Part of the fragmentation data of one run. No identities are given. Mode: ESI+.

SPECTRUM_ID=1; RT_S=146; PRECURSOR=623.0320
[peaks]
269.9249 | 49
287.9366 | 40
289.9314 | 60
291.9270 | 41
331.9454 | 111
333.9402 | 38
351.9517 | 87
353.9479 | 38
393.9636 | 235
395.9599 | 44
413.9703 | 131
415.9676 | 144
455.9828 | 181
457.9813 | 57
475.9901 | 202
477.9861 | 361
478.9874 | 38
540.0038 | 897
541.0065 | 114
558.0161 | 276
559.0186 | 43
623.0317 | 999

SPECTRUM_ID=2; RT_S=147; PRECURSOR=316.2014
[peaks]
81.0414 | 56
93.0413 | 60
102.0627 | 999
105.0411 | 54
115.0124 | 141
123.0910 | 408
124.0949 | 71
128.0819 | 152
137.0369 | 66
142.9797 | 59
143.0562 | 53
151.0144 | 51
161.0749 | 63
173.0419 | 56
173.0738 | 59
184.1454 | 62
316.1991 | 173

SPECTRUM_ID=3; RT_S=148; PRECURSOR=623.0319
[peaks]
269.9251 | 42
289.9320 | 73
290.9158 | 44
291.9272 | 38
329.9481 | 44
331.9445 | 110
351.9513 | 76
352.9359 | 38
353.9475 | 49
393.9647 | 225
413.9709 | 147
415.9677 | 141
455.9844 | 192
457.9807 | 75
475.9898 | 225
477.9856 | 379
478.9856 | 39
540.0039 | 908
541.0074 | 106
558.0149 | 307
559.0183 | 40
623.0314 | 999

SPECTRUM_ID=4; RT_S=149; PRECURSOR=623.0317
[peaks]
125.9662 | 38
289.9314 | 60
290.9155 | 43
291.9277 | 40
331.9438 | 90
333.9395 | 39
349.9567 | 42
351.9500 | 93
353.9490 | 44
393.9637 | 209
395.9618 | 40
413.9713 | 129
415.9667 | 129
455.9832 | 153
457.9791 | 55
475.9891 | 195
477.9862 | 341
478.9828 | 39
540.0045 | 863
541.0086 | 92
558.0146 | 290
623.0313 | 999

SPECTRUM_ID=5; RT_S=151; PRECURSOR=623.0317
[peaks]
269.9238 | 54
287.9357 | 39
289.9308 | 76
290.9154 | 39
291.9278 | 44
329.9493 | 46
331.9443 | 134
349.9556 | 39
351.9515 | 102
353.9477 | 56
373.9571 | 52
393.9641 | 228
413.9697 | 162
415.9662 | 141
455.9826 | 199
457.9788 | 62
475.9897 | 233
477.9853 | 337
540.0043 | 989
541.0056 | 101
558.0163 | 324
623.0317 | 999

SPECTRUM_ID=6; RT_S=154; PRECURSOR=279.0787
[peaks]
92.0200 | 241
93.0261 | 36
95.0318 | 54
108.0168 | 661
109.0209 | 31
110.0333 | 30
122.0451 | 84
123.0538 | 46
124.0615 | 999
125.0455 | 33
125.0645 | 55
155.9893 | 428
186.0141 | 303
204.0258 | 537
205.0290 | 32
213.0963 | 212
279.0791 | 121

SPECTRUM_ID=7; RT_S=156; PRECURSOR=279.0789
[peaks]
92.0199 | 274
93.0258 | 37
95.0315 | 45
108.0171 | 610
109.0205 | 42
110.0326 | 44
122.0455 | 84
123.0536 | 33
124.0616 | 999
125.0646 | 53
155.9894 | 364
186.0140 | 254
204.0260 | 520
205.0283 | 31
213.0964 | 204
279.0784 | 102

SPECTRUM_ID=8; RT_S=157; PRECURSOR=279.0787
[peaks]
65.0049 | 32
92.0200 | 303
93.0265 | 41
95.0315 | 52
108.0170 | 716
109.0201 | 37
110.0328 | 44
122.0459 | 91
123.0533 | 42
124.0618 | 999
125.0637 | 62
155.9893 | 441
186.0142 | 261
204.0257 | 522
205.0309 | 34
213.0972 | 189
279.0790 | 96

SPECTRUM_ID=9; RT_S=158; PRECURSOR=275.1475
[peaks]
83.0547 | 232
85.0084 | 336
91.0250 | 201
92.0198 | 246
95.0569 | 244
105.0428 | 160
108.0170 | 655
109.0748 | 150
119.0594 | 404
123.0553 | 145
124.0616 | 999
136.0892 | 167
137.0718 | 308
139.0522 | 238
154.1009 | 350
155.9894 | 157
164.0865 | 247
165.0694 | 219
182.0979 | 353
204.0273 | 357
213.0979 | 211
275.1482 | 137

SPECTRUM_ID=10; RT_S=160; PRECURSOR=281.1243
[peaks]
92.0201 | 517
95.0315 | 125
105.0420 | 102
107.0327 | 78
108.0172 | 553
110.0318 | 97
120.0554 | 288
122.0461 | 72
123.0536 | 85
124.0615 | 999
125.0613 | 71
137.0357 | 65
149.0735 | 88
155.9879 | 446
156.9906 | 64
159.0964 | 67
186.0142 | 298
204.0247 | 489
205.0318 | 80
213.0945 | 307
279.0765 | 144
281.1263 | 222

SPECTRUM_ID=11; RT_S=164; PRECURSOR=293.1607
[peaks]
91.0259 | 28
109.0370 | 39
119.0264 | 29
144.0207 | 102
145.0456 | 29
149.0715 | 34
162.0351 | 329
173.0473 | 34
185.0472 | 30
190.0342 | 51
191.0393 | 32
191.0904 | 58
200.0547 | 28
200.0885 | 57
213.0510 | 37
227.1036 | 51
231.0595 | 35
232.0690 | 28
237.0936 | 32
275.1493 | 157
291.1068 | 49
293.1607 | 999

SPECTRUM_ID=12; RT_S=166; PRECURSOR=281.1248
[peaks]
91.0261 | 37
119.0595 | 42
120.0542 | 40
124.0614 | 48
131.0623 | 51
135.0203 | 48
149.0720 | 47
159.0954 | 46
163.0177 | 45
164.9948 | 39
177.0017 | 36
189.0671 | 55
191.0159 | 37
203.9873 | 184
204.9906 | 37
219.0119 | 190
247.9842 | 52
263.0052 | 999
264.0084 | 70
265.9950 | 50
279.1098 | 114
281.1227 | 81

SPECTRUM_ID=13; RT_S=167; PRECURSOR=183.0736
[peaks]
91.0254 | 15
93.0402 | 43
105.0430 | 16
115.0275 | 277
116.0312 | 26
129.0462 | 16
140.0240 | 20
142.0415 | 70
155.0468 | 23
156.0588 | 21
167.0384 | 24
168.0480 | 87
181.0601 | 17
183.0721 | 999

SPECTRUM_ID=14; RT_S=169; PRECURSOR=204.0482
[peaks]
89.0097 | 41
116.0227 | 140
144.0215 | 302
162.0337 | 999
163.0377 | 82

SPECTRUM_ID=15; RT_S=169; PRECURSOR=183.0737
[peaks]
91.0218 | 24
97.9408 | 18
115.0280 | 242
116.0349 | 16
123.0543 | 16
128.0356 | 19
142.0414 | 105
167.0382 | 18
168.0468 | 72
181.0566 | 21
183.0724 | 999

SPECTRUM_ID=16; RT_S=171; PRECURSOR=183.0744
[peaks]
97.9409 | 66
115.0278 | 284
118.9137 | 31
123.0556 | 28
129.0461 | 72
142.0412 | 73
153.0456 | 31
156.0582 | 40
168.0454 | 44
183.0722 | 999

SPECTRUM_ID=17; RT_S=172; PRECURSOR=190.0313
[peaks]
89.0083 | 68
116.0230 | 577
128.0253 | 130
132.0209 | 40
134.0358 | 30
144.0212 | 490
172.0196 | 999
173.0225 | 98
190.0311 | 680

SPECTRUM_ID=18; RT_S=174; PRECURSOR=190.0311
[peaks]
89.0098 | 83
105.0436 | 44
116.0240 | 550
128.0246 | 162
144.0212 | 537
172.0186 | 999
173.0208 | 108
190.0314 | 654

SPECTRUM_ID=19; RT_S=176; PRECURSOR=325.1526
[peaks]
95.0561 | 99
107.0562 | 81
109.0361 | 88
119.0566 | 81
121.0386 | 100
133.0409 | 105
145.0791 | 218
147.0552 | 116
149.0739 | 135
151.0151 | 199
159.0592 | 91
161.0788 | 133
189.0732 | 82
203.0556 | 90
203.0902 | 74
245.0685 | 112
252.1792 | 84
263.1502 | 141
264.1518 | 86
323.1358 | 329
323.1752 | 250
325.1525 | 999

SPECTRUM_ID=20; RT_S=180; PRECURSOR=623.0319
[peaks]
125.9672 | 44
269.9236 | 52
289.9307 | 68
290.9159 | 50
311.9380 | 41
329.9498 | 46
331.9438 | 122
351.9519 | 109
353.9478 | 47
393.9643 | 238
395.9617 | 40
413.9708 | 148
415.9667 | 156
455.9827 | 211
457.9777 | 63
475.9911 | 224
477.9866 | 380
478.9832 | 42
540.0045 | 960
541.0067 | 94
558.0161 | 322
623.0326 | 999

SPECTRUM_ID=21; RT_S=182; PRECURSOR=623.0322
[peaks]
269.9255 | 55
287.9347 | 41
289.9319 | 77
290.9160 | 43
309.9404 | 41
331.9449 | 111
333.9376 | 42
351.9526 | 93
353.9472 | 46
393.9645 | 232
395.9596 | 50
413.9714 | 155
415.9665 | 138
455.9842 | 192
457.9805 | 68
475.9908 | 235
477.9865 | 369
478.9838 | 47
540.0040 | 981
541.0063 | 109
558.0153 | 317
623.0320 | 999

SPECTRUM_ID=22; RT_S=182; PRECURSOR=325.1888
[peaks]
93.0421 | 79
95.0200 | 55
99.0184 | 57
105.0427 | 64
119.0597 | 86
123.0553 | 65
143.0624 | 84
145.0771 | 59
147.0584 | 77
151.0510 | 78
159.0978 | 54
171.0944 | 55
173.1113 | 58
201.0734 | 56
205.1035 | 68
252.1823 | 134
268.2147 | 75
270.1935 | 80
307.1735 | 67
323.1381 | 165
323.1780 | 77
325.1893 | 999

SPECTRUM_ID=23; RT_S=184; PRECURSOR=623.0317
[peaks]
287.9372 | 35
289.9304 | 65
290.9175 | 41
309.9406 | 35
329.9478 | 36
331.9450 | 124
333.9400 | 39
351.9521 | 98
353.9478 | 37
393.9633 | 200
395.9585 | 40
413.9720 | 117
415.9666 | 127
455.9825 | 190
457.9814 | 54
475.9902 | 205
477.9857 | 299
478.9829 | 35
540.0038 | 847
541.0067 | 89
558.0152 | 286
623.0315 | 999

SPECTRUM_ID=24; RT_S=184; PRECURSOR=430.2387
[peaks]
84.0495 | 38
99.0157 | 62
102.0641 | 63
115.0126 | 164
123.0913 | 158
159.0439 | 378
176.0723 | 40
216.1064 | 999
217.1096 | 179
242.1237 | 46
427.2213 | 33
428.2645 | 33
430.2364 | 127

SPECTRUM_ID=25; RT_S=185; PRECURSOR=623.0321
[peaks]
125.9665 | 47
269.9243 | 39
289.9320 | 70
291.9268 | 55
331.9444 | 123
333.9390 | 44
351.9531 | 86
353.9503 | 59
373.9574 | 50
393.9646 | 256
395.9607 | 42
413.9712 | 126
415.9675 | 121
455.9830 | 185
457.9806 | 54
475.9908 | 220
477.9855 | 381
478.9822 | 40
540.0043 | 954
541.0072 | 97
558.0157 | 330
623.0318 | 999

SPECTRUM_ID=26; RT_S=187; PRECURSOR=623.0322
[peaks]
269.9240 | 49
287.9344 | 48
289.9318 | 73
309.9405 | 41
331.9450 | 126
333.9385 | 40
351.9515 | 75
353.9477 | 55
373.9555 | 42
393.9642 | 234
413.9707 | 160
415.9670 | 144
455.9836 | 189
457.9781 | 53
475.9894 | 223
477.9854 | 402
478.9855 | 42
540.0043 | 986
541.0078 | 118
558.0148 | 297
559.0208 | 48
623.0316 | 999

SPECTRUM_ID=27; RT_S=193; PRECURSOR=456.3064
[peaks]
86.0655 | 28
119.0595 | 43
120.0582 | 26
123.0550 | 29
134.0723 | 44
135.0604 | 48
145.0783 | 44
149.0742 | 32
157.0809 | 40
162.1087 | 48
190.1048 | 28
215.0923 | 28
229.1407 | 34
287.1541 | 26
409.2540 | 35
437.2135 | 30
453.2046 | 51
453.2494 | 55
454.2069 | 35
454.2468 | 57
454.2816 | 53
456.3058 | 999

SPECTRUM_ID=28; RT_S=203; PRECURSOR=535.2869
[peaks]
145.0795 | 414
147.9806 | 448
157.0790 | 339
159.0956 | 654
161.1112 | 335
171.0975 | 374
173.1119 | 725
175.1305 | 365
185.1137 | 501
187.1276 | 354
189.1087 | 365
203.0902 | 384
203.1241 | 454
213.1111 | 345
231.1220 | 668
233.1036 | 623
249.1367 | 460
487.3024 | 557
489.3161 | 392
497.2852 | 371
533.3042 | 999
535.2831 | 735

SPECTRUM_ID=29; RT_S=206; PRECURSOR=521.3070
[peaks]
119.0590 | 326
147.0938 | 363
157.0795 | 507
159.0957 | 509
161.0750 | 390
161.1101 | 320
171.0953 | 359
173.1114 | 544
175.1289 | 323
185.1147 | 377
187.1292 | 426
201.1107 | 382
203.1254 | 378
231.1232 | 311
457.2929 | 458
459.3049 | 999
467.2707 | 301
485.2867 | 412
519.2523 | 425
519.2931 | 490
519.3262 | 634
521.3125 | 546

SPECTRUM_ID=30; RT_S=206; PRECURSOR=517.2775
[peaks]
107.0584 | 357
119.0597 | 516
121.0744 | 372
133.0761 | 321
145.0796 | 377
147.0939 | 424
157.0785 | 371
159.0950 | 548
161.0744 | 326
171.0971 | 325
173.1125 | 374
185.0780 | 312
185.1146 | 509
201.1073 | 305
203.1247 | 327
219.1193 | 315
231.1237 | 327
235.1188 | 314
335.2257 | 440
336.2324 | 374
457.2892 | 315
515.2933 | 999

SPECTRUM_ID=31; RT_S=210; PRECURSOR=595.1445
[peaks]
119.0228 | 75
147.0211 | 999
148.0255 | 119
184.0528 | 35
287.0432 | 566
288.0460 | 112
291.0752 | 69
309.0867 | 31
309.1922 | 43
557.3080 | 64
593.2896 | 55
593.3244 | 49

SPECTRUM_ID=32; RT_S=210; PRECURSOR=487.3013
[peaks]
105.0423 | 147
109.0749 | 213
119.0598 | 201
121.0396 | 149
133.0761 | 182
145.0773 | 278
147.0938 | 202
157.0793 | 204
159.0948 | 312
161.1114 | 206
163.0903 | 151
171.0962 | 177
173.1127 | 317
175.0906 | 190
183.0976 | 168
187.1291 | 186
189.1087 | 142
203.1247 | 193
469.2917 | 145
484.2702 | 196
485.2834 | 999
487.2976 | 405

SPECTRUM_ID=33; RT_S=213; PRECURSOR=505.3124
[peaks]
107.0588 | 550
119.0596 | 575
133.0766 | 570
145.0784 | 718
147.0941 | 527
157.0795 | 533
159.0955 | 528
161.1105 | 481
171.0950 | 539
173.1120 | 847
185.1130 | 467
187.0928 | 478
187.1290 | 755
189.1086 | 747
203.1267 | 509
217.1063 | 495
423.2824 | 453
469.2881 | 616
485.2852 | 494
487.3023 | 784
503.2965 | 764
505.3102 | 999

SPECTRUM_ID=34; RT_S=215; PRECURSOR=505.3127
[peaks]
119.0592 | 599
145.0777 | 552
157.0795 | 461
159.0952 | 730
173.1116 | 794
175.1276 | 465
185.1118 | 476
187.0921 | 456
187.1299 | 517
201.1110 | 470
203.1241 | 513
217.1059 | 575
219.1208 | 631
231.1228 | 457
247.1192 | 460
267.1461 | 522
451.2819 | 472
469.2925 | 574
485.2843 | 506
487.3004 | 560
503.2964 | 999
505.3107 | 842

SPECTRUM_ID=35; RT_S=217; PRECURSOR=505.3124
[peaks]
107.0586 | 583
119.0592 | 455
145.0787 | 628
147.0936 | 471
157.0790 | 541
159.0952 | 964
161.0755 | 498
161.1109 | 571
173.1119 | 792
175.0913 | 500
175.1283 | 533
185.1130 | 444
187.1286 | 601
203.1260 | 657
215.1260 | 448
267.1483 | 711
461.2857 | 999
469.2867 | 603
487.3032 | 629
503.2573 | 524
503.2979 | 943
505.3085 | 609

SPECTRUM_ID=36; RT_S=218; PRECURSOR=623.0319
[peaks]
289.9305 | 55
331.9449 | 99
351.9497 | 72
393.9653 | 185
395.9585 | 37
413.9702 | 111
415.9662 | 110
455.9830 | 150
475.9893 | 171
477.9854 | 318
540.0038 | 832
541.0068 | 80
558.0156 | 261
623.0322 | 999

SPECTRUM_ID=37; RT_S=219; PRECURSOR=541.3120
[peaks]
95.0575 | 14
107.0591 | 14
119.0592 | 16
133.0755 | 20
145.0762 | 15
173.0757 | 16
173.1117 | 15
175.1293 | 13
229.1273 | 56
351.2437 | 24
374.1649 | 13
392.1802 | 30
485.2512 | 18
485.2927 | 12
497.2886 | 21
498.2950 | 14
499.2918 | 11
521.2427 | 14
538.2677 | 13
538.3246 | 15
539.2886 | 90
541.3110 | 999

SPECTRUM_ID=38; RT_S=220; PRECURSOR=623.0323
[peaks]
269.9239 | 39
289.9309 | 45
290.9170 | 39
331.9449 | 93
351.9537 | 59
353.9473 | 41
393.9655 | 190
395.9592 | 38
413.9718 | 118
415.9668 | 93
455.9828 | 169
457.9788 | 56
475.9913 | 210
477.9854 | 343
540.0050 | 961
541.0063 | 84
558.0169 | 307
623.0324 | 999

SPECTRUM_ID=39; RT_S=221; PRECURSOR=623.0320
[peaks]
289.9314 | 59
291.9272 | 41
331.9426 | 92
351.9514 | 55
353.9470 | 38
393.9651 | 178
395.9598 | 40
413.9710 | 131
415.9661 | 123
455.9849 | 159
457.9790 | 50
475.9915 | 178
477.9862 | 315
540.0039 | 911
541.0074 | 95
558.0145 | 285
623.0318 | 999

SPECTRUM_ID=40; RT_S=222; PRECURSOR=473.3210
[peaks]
109.0739 | 495
119.0595 | 364
133.0774 | 409
135.0929 | 471
145.0779 | 459
147.0945 | 474
157.0798 | 471
159.0968 | 665
161.0746 | 484
161.1114 | 474
171.0961 | 487
173.1129 | 725
187.1290 | 546
197.1151 | 442
203.1258 | 373
217.1053 | 400
285.1748 | 506
287.1540 | 470
343.2190 | 377
455.3086 | 477
471.3022 | 621
473.3211 | 999

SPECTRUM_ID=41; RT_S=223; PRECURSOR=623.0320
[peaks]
269.9254 | 48
287.9353 | 50
289.9314 | 75
290.9173 | 40
329.9477 | 47
331.9444 | 111
333.9420 | 43
351.9525 | 92
353.9465 | 54
393.9634 | 231
395.9580 | 43
413.9710 | 129
415.9663 | 139
455.9829 | 171
457.9797 | 64
475.9903 | 214
477.9852 | 376
478.9836 | 44
540.0042 | 935
541.0081 | 100
558.0161 | 293
623.0327 | 999

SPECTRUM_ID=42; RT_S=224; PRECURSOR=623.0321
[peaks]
125.9665 | 41
269.9249 | 43
289.9321 | 74
290.9157 | 47
311.9383 | 40
329.9483 | 38
331.9437 | 125
351.9518 | 85
373.9562 | 40
393.9643 | 234
395.9600 | 41
413.9713 | 144
415.9668 | 118
455.9827 | 191
457.9820 | 68
475.9905 | 228
477.9867 | 355
478.9839 | 49
540.0045 | 932
541.0071 | 99
558.0144 | 313
623.0333 | 999

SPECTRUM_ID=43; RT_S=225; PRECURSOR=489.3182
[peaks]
119.0594 | 129
121.0752 | 92
123.0912 | 85
133.0774 | 132
135.0925 | 121
145.0778 | 134
147.0944 | 115
157.0795 | 86
159.0955 | 179
161.1121 | 103
171.0953 | 97
173.1127 | 160
175.0917 | 83
175.1287 | 117
185.1119 | 84
187.0941 | 82
187.1304 | 87
215.1264 | 100
469.3261 | 138
471.3049 | 83
487.3393 | 999
489.3113 | 108

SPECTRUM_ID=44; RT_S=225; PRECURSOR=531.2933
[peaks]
107.0575 | 159
119.0600 | 200
131.0621 | 163
145.0775 | 179
157.0801 | 167
159.0953 | 158
161.0740 | 165
173.1132 | 345
187.1300 | 233
191.1247 | 546
217.1073 | 259
219.1210 | 157
237.1351 | 182
451.2775 | 150
467.2714 | 216
469.2885 | 193
485.2833 | 221
513.2791 | 207
528.2987 | 313
529.2764 | 416
529.3105 | 999
531.2893 | 941

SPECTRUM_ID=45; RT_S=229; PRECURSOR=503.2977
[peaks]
107.0588 | 416
119.0593 | 505
133.0764 | 672
145.0777 | 649
147.0939 | 458
159.0950 | 683
161.1104 | 356
163.0910 | 336
171.0960 | 563
173.1118 | 828
175.1287 | 398
183.0979 | 347
185.1146 | 491
187.1288 | 568
197.1138 | 366
201.1071 | 345
203.1255 | 472
457.3265 | 668
483.3043 | 389
501.2817 | 529
501.3142 | 999
503.2957 | 418

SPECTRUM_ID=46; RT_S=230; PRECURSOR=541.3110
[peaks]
81.0387 | 21
109.0731 | 21
123.0548 | 28
147.0952 | 27
149.1083 | 22
157.0800 | 25
161.0754 | 30
179.0481 | 29
184.0529 | 52
387.1976 | 22
407.2503 | 29
409.1854 | 23
467.2765 | 21
479.3085 | 24
481.2114 | 24
497.3200 | 612
498.3220 | 231
499.3217 | 47
524.2725 | 23
538.2842 | 26
539.2975 | 245
541.3105 | 999

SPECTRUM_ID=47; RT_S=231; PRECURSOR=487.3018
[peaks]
95.0557 | 162
119.0600 | 264
133.0765 | 262
145.0786 | 221
147.0956 | 165
159.0943 | 258
161.1116 | 253
173.1119 | 353
175.1288 | 197
185.1145 | 217
187.0942 | 162
187.1294 | 214
189.1085 | 198
191.1229 | 164
201.1103 | 245
203.1258 | 230
433.2698 | 194
451.2793 | 230
469.2904 | 278
471.3049 | 373
485.2858 | 224
487.3043 | 999

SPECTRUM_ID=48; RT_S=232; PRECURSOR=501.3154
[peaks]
145.0782 | 258
147.0940 | 231
159.0956 | 316
161.1117 | 258
171.0960 | 205
173.1130 | 294
175.1279 | 278
185.1131 | 220
187.0925 | 226
187.1300 | 244
189.1071 | 230
189.1438 | 217
201.1107 | 178
201.1470 | 180
203.1256 | 280
219.1211 | 181
231.1223 | 260
233.1024 | 280
457.2901 | 310
485.2870 | 218
499.2991 | 492
501.3167 | 999

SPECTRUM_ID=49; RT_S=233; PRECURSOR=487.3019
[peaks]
119.0597 | 757
121.0757 | 600
133.0767 | 729
135.0927 | 624
145.0773 | 787
147.0941 | 747
157.0797 | 614
159.0953 | 965
161.1103 | 537
171.0951 | 542
173.0744 | 495
173.1122 | 999
175.1280 | 675
183.0978 | 482
187.1288 | 743
189.1099 | 562
203.1273 | 510
233.1379 | 480
451.2809 | 567
469.2889 | 773
471.3069 | 487
485.2856 | 780

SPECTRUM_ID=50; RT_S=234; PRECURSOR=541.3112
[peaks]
111.0522 | 22
147.0574 | 36
157.0797 | 32
159.0958 | 25
161.0757 | 38
171.0918 | 28
173.1131 | 34
175.1267 | 26
229.1394 | 25
259.1226 | 35
301.1315 | 24
479.2686 | 27
497.3185 | 217
498.2857 | 25
498.3223 | 73
499.2952 | 33
521.2540 | 29
538.2503 | 57
538.3106 | 32
539.2642 | 199
539.2955 | 336
541.3106 | 999

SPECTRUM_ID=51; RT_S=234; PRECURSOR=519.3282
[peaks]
119.0598 | 656
133.0775 | 501
145.0780 | 527
159.0962 | 512
161.1128 | 410
171.0967 | 321
173.1122 | 695
175.1290 | 448
185.1136 | 421
187.1290 | 718
191.1241 | 431
203.1252 | 453
205.1407 | 351
215.1267 | 442
233.1379 | 606
267.1459 | 413
453.2926 | 364
455.3109 | 387
499.2995 | 419
501.3169 | 373
517.3091 | 597
519.3281 | 999

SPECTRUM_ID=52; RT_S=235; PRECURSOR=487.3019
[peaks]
119.0598 | 280
121.0753 | 270
133.0767 | 257
135.0927 | 283
145.0775 | 317
147.0936 | 276
159.0965 | 333
161.1105 | 217
171.0965 | 279
173.1123 | 407
187.1290 | 348
189.1076 | 267
201.1073 | 236
203.1247 | 279
215.1274 | 236
217.1409 | 219
319.1802 | 235
451.2802 | 361
467.3117 | 221
485.2844 | 336
485.3153 | 278
487.3005 | 999

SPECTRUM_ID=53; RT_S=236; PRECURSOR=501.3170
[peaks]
107.0587 | 331
119.0594 | 485
133.0769 | 373
145.0791 | 339
147.0938 | 501
157.0795 | 342
159.0945 | 415
173.1118 | 599
175.1275 | 409
185.1144 | 402
187.1285 | 874
197.1140 | 320
203.1263 | 516
457.2908 | 553
457.3215 | 323
465.3004 | 391
483.3067 | 706
485.2894 | 340
485.3193 | 370
499.2665 | 516
499.3028 | 785
501.3122 | 999

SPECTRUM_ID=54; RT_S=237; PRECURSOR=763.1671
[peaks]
119.0232 | 42
147.0215 | 430
148.0256 | 50
169.0038 | 35
184.0537 | 56
313.0550 | 38
345.1626 | 31
395.2342 | 31
477.1123 | 999
478.1172 | 264
479.1143 | 55
761.3743 | 47
763.1686 | 100

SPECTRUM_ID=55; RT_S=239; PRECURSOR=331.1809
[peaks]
145.0421 | 194
157.0792 | 78
159.0593 | 351
160.0636 | 67
161.0761 | 65
163.0538 | 65
171.0599 | 148
173.0756 | 67
185.0764 | 114
189.0711 | 72
203.0890 | 999
204.0922 | 108
211.0943 | 70
215.0901 | 149
227.1277 | 67
229.1068 | 68
239.1278 | 109
267.1606 | 128
285.1368 | 80
285.1734 | 62
313.1689 | 252
331.1814 | 220

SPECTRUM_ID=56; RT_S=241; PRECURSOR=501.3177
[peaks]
107.0578 | 173
119.0606 | 194
133.0772 | 202
145.0777 | 150
159.0952 | 212
161.1117 | 169
171.0969 | 153
173.1122 | 305
175.1276 | 218
185.1140 | 154
187.1292 | 242
191.1239 | 151
203.1251 | 328
205.1420 | 181
233.1387 | 147
437.3008 | 146
455.3116 | 272
457.3249 | 280
465.2956 | 162
483.3065 | 207
499.2964 | 193
501.3161 | 999

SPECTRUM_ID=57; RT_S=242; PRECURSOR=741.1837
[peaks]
119.0237 | 44
147.0214 | 999
148.0243 | 111
184.0542 | 57
287.0420 | 135
739.3929 | 33

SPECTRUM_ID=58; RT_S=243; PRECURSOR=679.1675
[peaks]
109.0014 | 37
119.0231 | 71
147.0216 | 999
148.0240 | 112
184.0541 | 31
287.0429 | 231
288.0464 | 60
351.2050 | 34
677.3376 | 30

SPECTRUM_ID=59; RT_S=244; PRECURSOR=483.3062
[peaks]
119.0598 | 654
121.0747 | 518
133.0767 | 557
145.0788 | 586
147.0938 | 560
159.0943 | 871
161.0760 | 488
161.1111 | 572
171.0961 | 559
173.1125 | 791
175.1278 | 602
185.1140 | 491
187.1285 | 680
197.1135 | 507
203.1255 | 515
205.1430 | 468
215.1268 | 606
231.1234 | 535
233.1379 | 999
385.2660 | 616
465.2957 | 919
483.3033 | 586

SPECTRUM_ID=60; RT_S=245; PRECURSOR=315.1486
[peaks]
105.0434 | 32
131.0613 | 33
145.0417 | 36
145.0781 | 41
149.0745 | 56
155.0626 | 33
157.0434 | 102
159.0588 | 55
171.0607 | 100
187.0561 | 999
188.0599 | 111
197.1147 | 40
199.0571 | 185
209.1159 | 52
213.0744 | 243
214.0759 | 42
227.1277 | 38
253.1807 | 38
269.1405 | 58
271.1934 | 37
300.0523 | 38
315.1473 | 60

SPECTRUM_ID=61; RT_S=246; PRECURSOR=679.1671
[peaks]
119.0230 | 75
147.0214 | 999
148.0247 | 114
287.0438 | 196

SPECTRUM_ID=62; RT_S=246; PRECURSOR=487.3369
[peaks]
119.0596 | 247
121.0756 | 279
133.0773 | 261
145.0782 | 340
147.0937 | 287
149.0732 | 217
159.0955 | 261
161.1112 | 349
171.0968 | 200
173.1127 | 345
175.1284 | 336
185.1152 | 268
187.1292 | 388
189.1446 | 308
201.1450 | 178
203.1260 | 199
205.1417 | 198
217.1421 | 218
469.2929 | 181
485.2848 | 181
485.3175 | 215
487.3380 | 999

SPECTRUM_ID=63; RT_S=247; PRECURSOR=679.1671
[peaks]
119.0231 | 81
147.0214 | 999
148.0247 | 128
287.0437 | 251
288.0462 | 46

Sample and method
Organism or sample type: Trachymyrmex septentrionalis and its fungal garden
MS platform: impact HD
Latitude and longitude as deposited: 39.87 N, 74.53 W
Extract: dichloromethane:methanol 2:1
Material: fungus garden
Project: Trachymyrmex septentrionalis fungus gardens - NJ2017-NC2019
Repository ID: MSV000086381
